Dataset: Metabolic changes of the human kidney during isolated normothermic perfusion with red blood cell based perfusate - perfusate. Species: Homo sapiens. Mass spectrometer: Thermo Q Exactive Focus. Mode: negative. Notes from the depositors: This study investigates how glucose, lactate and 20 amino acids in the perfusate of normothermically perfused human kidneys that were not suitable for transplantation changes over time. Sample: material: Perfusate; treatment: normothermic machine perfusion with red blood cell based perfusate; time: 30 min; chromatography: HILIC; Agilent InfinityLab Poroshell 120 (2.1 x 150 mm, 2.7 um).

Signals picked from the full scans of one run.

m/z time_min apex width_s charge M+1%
76.979 12.15 8.9e4 5 - -
350.740 12.15 6.4e4 5 - -
288.083 12.15 3.8e4 3 - -
79.957 12.15 3.8e4 2 - -
394.872 12.15 3.8e4 3 - -
140.011 12.16 2.2e5 13 - -
109.041 12.16 1.1e5 17 - -
241.012 12.16 8.6e4 13 - -
172.958 12.17 6.4e4 8 - -
671.799 12.17 4.9e4 12 - -
366.044 12.17 4.4e4 9 - -
143.021 12.17 4.0e4 7 - -
196.895 12.17 7.3e4 9 - -
455.080 12.17 4.9e4 10 - -
79.957 12.17 4.8e4 3 - -
75.009 12.17 3.3e4 9 - -
167.984 12.17 3.3e4 3 - -
213.916 12.18 2.2e5 16 - -
342.316 12.18 6.7e4 6 - -
241.217 12.18 6.2e4 29 - -
123.989 12.18 4.9e4 15 - -
212.996 12.18 4.3e4 1 - -
570.800 12.18 3.2e4 4 - -
174.907 12.19 1.2e5 8 - -
175.008 12.19 1.1e5 3 - -
675.960 12.19 6.4e4 6 - -
111.947 12.19 6.4e4 7 - -
583.818 12.19 5.5e4 10 - -
154.966 12.19 5.1e4 13 - -
445.794 12.19 5.0e4 4 - -
248.889 12.19 4.8e4 12 - -
245.015 12.19 4.7e4 10 - -
149.109 12.19 4.3e4 5 - -
446.027 12.19 3.6e4 7 - -
311.168 12.19 3.3e4 10 - -
308.877 12.19 3.2e4 2 - -
258.944 12.19 4.8e4 6 - -
168.050 12.20 6.7e4 4 - -
177.964 12.20 6.4e4 3 - -
154.062 12.20 5.1e4 3 - -
272.879 12.20 4.8e4 14 - -
847.759 12.20 4.6e4 2 - -
343.820 12.20 3.7e4 6 - -
276.972 12.20 7.7e4 12 - -
385.058 12.20 3.8e4 10 - -
134.865 12.20 3.6e4 5 - -
144.111 12.20 3.4e4 9 - -
149.072 12.21 6.9e4 18 - -
446.074 12.21 6.4e4 2 - -
186.077 12.21 5.1e4 3 - -
157.087 12.21 5.1e4 7 - -
444.796 12.21 5.0e4 12 - -
173.071 12.21 5.0e4 4 - -
350.744 12.21 4.8e4 7 - -
76.970 12.21 4.3e4 3 - -
250.868 12.22 1.4e5 12 - -
467.047 12.22 1.3e5 13 - -
273.937 12.22 1.2e5 17 - -
410.845 12.22 7.2e4 7 - -
501.000 12.22 6.3e4 12 - -
565.843 12.22 6.2e4 8 - -
430.832 12.22 5.0e4 7 - -
157.035 12.22 3.8e4 9 - -
386.051 12.22 3.5e4 10 - -
145.077 12.22 3.4e4 3 - -
143.035 12.22 3.3e4 7 - -
428.830 12.22 2.2e5 12 - -
156.894 12.22 9.4e4 4 - -
678.705 12.22 5.7e4 3 - -
427.835 12.22 5.0e4 10 - -
125.900 12.22 4.1e4 6 - -
315.254 12.22 3.4e4 2 - -
76.979 12.23 8.2e4 10 - -
430.298 12.23 4.7e4 8 - -
597.974 12.23 5.8e4 5 - -
122.033 12.23 3.7e4 13 - -
348.844 12.24 9.6e4 11 - -
816.712 12.24 5.0e4 10 - -
256.966 12.24 4.6e4 8 - -
290.934 12.24 4.2e4 9 - -
352.944 12.24 5.1e4 9 - -
351.094 12.24 4.1e4 8 - -
797.889 12.24 3.9e4 6 - -
79.957 12.24 3.4e4 5 - -
464.788 12.25 2.8e5 10 - -
274.931 12.25 2.4e5 15 - -
287.082 12.25 2.0e5 31 - -
214.916 12.25 2.0e5 17 - -
139.975 12.25 1.6e5 13 - -
194.946 12.25 1.2e5 12 - -
123.022 12.25 1.0e5 23 - -
604.794 12.25 6.8e4 11 - -
621.929 12.25 6.7e4 13 - -
296.873 12.25 6.1e4 9 - -
560.776 12.25 4.7e4 9 - -
562.764 12.25 4.2e4 7 - -
139.081 12.25 3.5e4 9 - -
389.880 12.25 1.4e5 16 - -
312.868 12.25 1.3e5 11 - -
640.751 12.25 1.1e5 9 - -
348.104 12.25 1.1e5 15 - -
501.995 12.25 6.2e4 14 - -
236.861 12.25 5.9e4 7 - -
412.846 12.25 4.9e4 4 - -
406.876 12.25 3.8e4 9 - -
240.020 12.25 3.2e4 2 - -
290.889 12.26 2.1e5 15 - -
408.866 12.26 1.5e5 10 - -
182.093 12.26 8.1e4 12 - -
445.079 12.26 7.6e4 13 - -
466.786 12.26 5.7e4 10 - -
160.968 12.26 5.7e4 6 - -
476.858 12.26 3.7e4 5 - -
482.032 12.26 3.6e4 10 - -
144.973 12.26 3.4e4 7 - -
398.914 12.26 3.3e4 3 - -
481.987 12.27 7.8e4 10 - -
258.918 12.27 7.7e4 15 - -
350.747 12.27 3.7e4 5 - -
116.959 12.27 9.1e4 12 - -
95.986 12.27 6.1e4 13 - -
192.957 12.28 2.7e5 14 - -
212.957 12.28 1.4e5 11 - -
346.855 12.28 1.1e5 12 - -
139.994 12.28 9.4e4 11 - -
196.926 12.28 7.1e4 7 - -
230.913 12.28 3.2e4 6 - -
386.034 12.28 6.6e4 10 - -
196.895 12.28 6.1e4 2 - -
160.968 12.28 5.8e4 6 - -
224.096 12.28 5.2e4 15 - -
309.900 12.28 5.1e4 12 - -
119.000 12.28 4.0e4 7 - -
384.055 12.29 1.9e5 15 - -
343.820 12.29 4.3e4 10 - -
542.054 12.29 4.0e4 3 - -
125.900 12.29 4.7e4 2 - -
157.087 12.30 5.6e4 4 - -
174.899 12.30 9.6e4 11 - -
294.903 12.30 6.4e4 8 - -
264.961 12.30 4.9e4 15 - -
288.083 12.30 3.3e4 2 - -
174.012 12.31 5.9e4 19 - -
159.992 12.32 1.1e5 15 - -
140.012 12.32 8.7e4 4 - -
252.892 12.32 3.6e4 4 - -
537.953 12.32 3.4e4 7 - -
115.007 12.32 2.9e5 11 - -
196.895 12.32 4.7e4 3 - -
79.957 12.32 3.9e4 4 - -
662.731 12.32 3.8e4 5 - -
546.790 12.32 3.6e4 4 - -
160.949 12.33 1.5e5 14 - -
111.009 12.33 1.0e5 10 - -
216.853 12.33 9.9e4 17 - -
315.254 12.33 5.0e4 4 - -
119.070 12.33 3.6e4 8 - -
145.077 12.33 3.4e4 3 - -
287.397 12.34 6.3e4 3 - -
177.964 12.34 4.8e4 4 - -
74.033 12.34 4.0e4 7 - -
411.862 12.34 3.8e4 5 - -
374.865 12.34 3.3e4 4 - -
209.030 12.34 8.6e4 3 - -
202.035 12.34 5.5e4 3 - -
207.014 12.34 5.4e4 8 - -
586.822 12.35 2.1e5 5 - -
624.776 12.35 8.0e4 5 - -
194.029 12.35 7.1e4 6 - -
394.872 12.35 5.7e4 4 - -
160.968 12.35 4.7e4 3 - -
252.944 12.35 3.4e4 6 - -
125.900 12.35 3.3e4 8 - -
93.981 12.35 3.3e4 3 - -
330.882 12.35 1.1e5 6 - -
168.050 12.35 7.3e4 16 - -
186.077 12.35 6.8e4 11 - -
220.887 12.35 5.4e4 5 - -
290.860 12.35 5.3e4 4 - -
450.812 12.35 5.1e4 6 - -
334.850 12.35 4.8e4 5 - -
161.108 12.35 3.5e4 3 - -
296.913 12.36 2.7e5 7 - -
234.894 12.36 2.4e5 7 - -
149.009 12.36 2.1e5 4 - -
332.871 12.36 1.8e5 5 - -
608.803 12.36 1.3e5 5 - -
336.970 12.36 1.1e5 6 - -
412.856 12.36 9.5e4 6 - -
236.918 12.36 8.3e4 6 - -
190.035 12.36 8.0e4 2 - -
193.911 12.36 7.4e4 10 - -
344.319 12.36 6.0e4 8 - -
646.758 12.36 5.3e4 5 - -
582.001 12.36 5.0e4 7 - -
270.061 12.36 4.1e4 3 - -
184.985 12.36 4.0e4 5 - -
392.892 12.36 2.0e5 6 - -
205.035 12.36 1.6e5 5 - -
373.906 12.36 1.2e5 10 - -
